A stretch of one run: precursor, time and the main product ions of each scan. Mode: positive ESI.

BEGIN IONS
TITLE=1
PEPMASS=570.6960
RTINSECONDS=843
131.0700 28
133.0857 100
177.1207 48
184.0768 45
221.1361 39
257.0631 69
264.2434 47
265.1643 31
371.2400 42
372.2505 66
388.2677 36
457.4665 30
END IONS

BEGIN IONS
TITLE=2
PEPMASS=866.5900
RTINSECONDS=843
410.8169 7
518.0529 11
661.5533 8
781.5535 6
848.4471 5
866.5806 100
END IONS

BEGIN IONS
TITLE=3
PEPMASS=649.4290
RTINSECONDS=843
95.0801 6
171.0781 9
175.1267 5
227.1987 4
227.2069 10
255.2328 16
371.2403 7
427.4143 5
449.3199 5
496.4488 6
503.7620 5
521.2874 13
533.5440 7
563.4028 6
582.3969 22
605.4654 8
608.9995 14
649.4268 100
END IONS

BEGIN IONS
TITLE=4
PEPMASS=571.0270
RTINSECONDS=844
89.0575 17
133.0845 40
177.1143 18
288.9529 61
303.9912 43
333.2438 36
371.2234 19
508.1372 51
531.3035 21
531.4800 26
537.3649 25
559.4131 17
571.0297 100
END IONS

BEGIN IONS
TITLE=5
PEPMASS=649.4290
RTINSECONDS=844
99.0811 37
117.0936 77
147.0402 32
157.1050 47
197.1101 39
227.2051 100
463.3213 32
473.2119 32
478.3727 37
566.9311 33
590.4988 46
641.4765 75
647.4029 40
END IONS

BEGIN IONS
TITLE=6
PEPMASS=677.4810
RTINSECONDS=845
177.0543 59
197.0820 63
211.1003 63
421.2580 69
437.2629 100
463.3141 59
477.3214 75
478.3144 56
547.3640 63
650.3768 66
660.5459 72
END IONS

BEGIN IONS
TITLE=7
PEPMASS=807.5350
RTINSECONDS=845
289.1153 8
297.2653 11
393.2851 8
460.2594 8
509.4033 13
535.0848 8
550.8701 7
563.5268 12
807.5451 100
END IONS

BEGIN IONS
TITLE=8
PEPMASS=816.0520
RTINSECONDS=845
101.0622 16
478.2010 6
695.4781 11
816.0483 100
END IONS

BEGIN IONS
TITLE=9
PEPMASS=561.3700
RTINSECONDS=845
95.0843 46
99.0499 28
109.1048 37
117.0920 28
247.1980 27
311.0891 27
521.3081 36
561.3621 100
END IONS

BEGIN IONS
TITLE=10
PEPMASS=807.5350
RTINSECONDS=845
195.1194 12
297.1791 11
453.2816 12
509.3873 36
595.4783 9
605.5960 13
647.4193 11
706.4407 9
719.5804 10
805.7032 12
807.5344 100
END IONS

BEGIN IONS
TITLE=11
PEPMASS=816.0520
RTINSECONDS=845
101.0605 9
431.7269 9
443.3764 8
584.4772 5
649.9514 11
816.0535 100
END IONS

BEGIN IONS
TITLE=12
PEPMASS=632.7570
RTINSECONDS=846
72.0745 43
185.1590 37
201.1243 37
233.0799 57
289.0768 100
313.2199 61
314.2069 49
473.4440 41
554.8896 67
END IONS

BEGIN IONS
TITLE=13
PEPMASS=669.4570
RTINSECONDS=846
157.0973 4
175.1424 4
237.0428 12
329.0920 4
365.1877 6
371.0919 5
404.4336 7
471.4559 8
499.2759 5
500.2810 4
570.7118 8
588.4393 4
588.9562 5
633.5140 4
669.4596 100
END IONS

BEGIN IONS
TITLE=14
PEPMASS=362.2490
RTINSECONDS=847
132.0881 95
176.1225 70
182.0963 55
254.1930 100
256.1693 41
277.1390 57
288.2705 52
322.2455 43
331.3365 52
END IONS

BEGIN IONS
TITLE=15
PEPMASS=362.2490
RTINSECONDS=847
247.0875 63
249.1146 47
278.0671 100
321.2467 51
END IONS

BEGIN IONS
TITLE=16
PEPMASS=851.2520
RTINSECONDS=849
117.0997 19
223.0591 20
223.0735 14
256.1846 10
281.0547 15
297.0828 48
355.0676 52
355.0797 28
356.0666 30
356.0847 25
357.0701 29
371.1014 100
371.1265 41
372.1013 9
373.1046 24
373.1171 17
429.0969 21
431.1010 9
445.1193 34
446.1243 21
503.0947 14
504.1007 15
END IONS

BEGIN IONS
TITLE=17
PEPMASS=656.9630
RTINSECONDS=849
108.0779 70
115.1086 49
133.0895 65
226.1134 95
291.1122 51
295.1249 78
339.3317 62
459.2863 100
494.1161 49
546.5939 59
558.4158 54
580.1292 49
629.5507 54
644.2697 70
END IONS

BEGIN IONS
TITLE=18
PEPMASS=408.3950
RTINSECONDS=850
67.0604 10
88.0778 5
89.0580 5
153.0911 4
282.0598 11
308.3239 4
316.2336 11
326.3406 100
327.3469 54
366.4374 30
END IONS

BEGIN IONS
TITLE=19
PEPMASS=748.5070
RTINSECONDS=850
240.1978 12
286.1099 8
309.1303 6
320.1810 6
441.2621 16
452.3726 9
470.4105 7
499.9488 7
549.3389 7
661.4382 5
689.5271 8
691.1503 8
707.8004 7
708.5781 6
727.4860 6
733.4094 7
748.5067 100
END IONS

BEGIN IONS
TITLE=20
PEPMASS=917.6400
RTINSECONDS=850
320.1178 31
335.2775 64
621.4445 31
669.4149 22
748.4989 24
791.6579 22
833.6232 23
857.1807 23
917.6360 100
END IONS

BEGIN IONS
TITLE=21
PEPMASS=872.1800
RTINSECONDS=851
147.9621 5
155.1109 8
317.2479 4
379.2108 5
550.4272 7
583.4304 5
649.4169 5
772.6951 4
845.6279 16
872.1788 100
END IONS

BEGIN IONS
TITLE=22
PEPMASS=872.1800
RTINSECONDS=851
566.3854 5
785.4791 4
796.5222 5
815.4341 5
823.5544 12
845.6485 4
855.7524 6
872.1901 100
END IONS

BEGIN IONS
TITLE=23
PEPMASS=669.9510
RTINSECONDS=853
210.0107 71
253.2113 58
283.2502 58
355.0598 53
365.0923 50
388.3257 55
500.3376 55
551.5066 50
628.5679 100
634.5024 58
635.4814 50
651.5342 61
END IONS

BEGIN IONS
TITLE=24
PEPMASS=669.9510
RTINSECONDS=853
265.2539 58
323.2566 68
327.9711 61
348.2581 58
429.3365 71
525.3474 77
527.4074 58
582.3755 65
585.4669 100
624.3741 81
629.4577 68
637.3898 90
END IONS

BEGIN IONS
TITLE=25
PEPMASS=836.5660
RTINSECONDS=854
301.0634 6
372.1743 8
544.4456 5
560.3824 6
569.3573 9
684.4766 5
773.4971 14
798.1266 5
834.9510 13
836.5693 100
END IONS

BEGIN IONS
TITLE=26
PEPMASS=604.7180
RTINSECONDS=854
195.1004 44
348.8860 44
405.2901 42
449.3585 100
479.4784 91
487.1567 42
590.3852 40
END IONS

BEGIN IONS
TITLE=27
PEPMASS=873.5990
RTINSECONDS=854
227.1839 6
273.1079 3
347.2871 4
368.1794 3
411.2888 3
445.2771 8
487.0752 3
519.5400 3
569.4326 6
618.9797 6
640.2440 3
728.5389 3
752.8710 6
785.1189 3
809.3176 3
835.5878 3
873.5909 100
END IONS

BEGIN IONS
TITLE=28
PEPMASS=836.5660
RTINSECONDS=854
199.1525 6
429.0969 6
580.1031 5
646.6553 6
661.4420 6
756.6462 5
795.0530 12
801.6258 7
836.5624 100
END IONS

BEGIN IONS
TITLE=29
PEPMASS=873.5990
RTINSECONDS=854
373.1901 4
590.3521 4
672.5136 3
801.5595 5
810.5715 5
811.6296 4
826.0921 8
844.5775 6
845.6331 3
873.5934 100
END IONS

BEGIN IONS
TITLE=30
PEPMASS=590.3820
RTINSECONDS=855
121.1015 36
365.1953 33
384.8594 20
475.0362 72
570.3187 20
590.3782 100
END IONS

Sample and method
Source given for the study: cover crops
Preparation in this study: Root exudates analyzed by UPLC coupled to Xevo G2-XS Q-TOF mass spectrometer in fast DDA mode.
Material: root exudate
Study: CoverCrop RootExudates LCMS/MS DDA
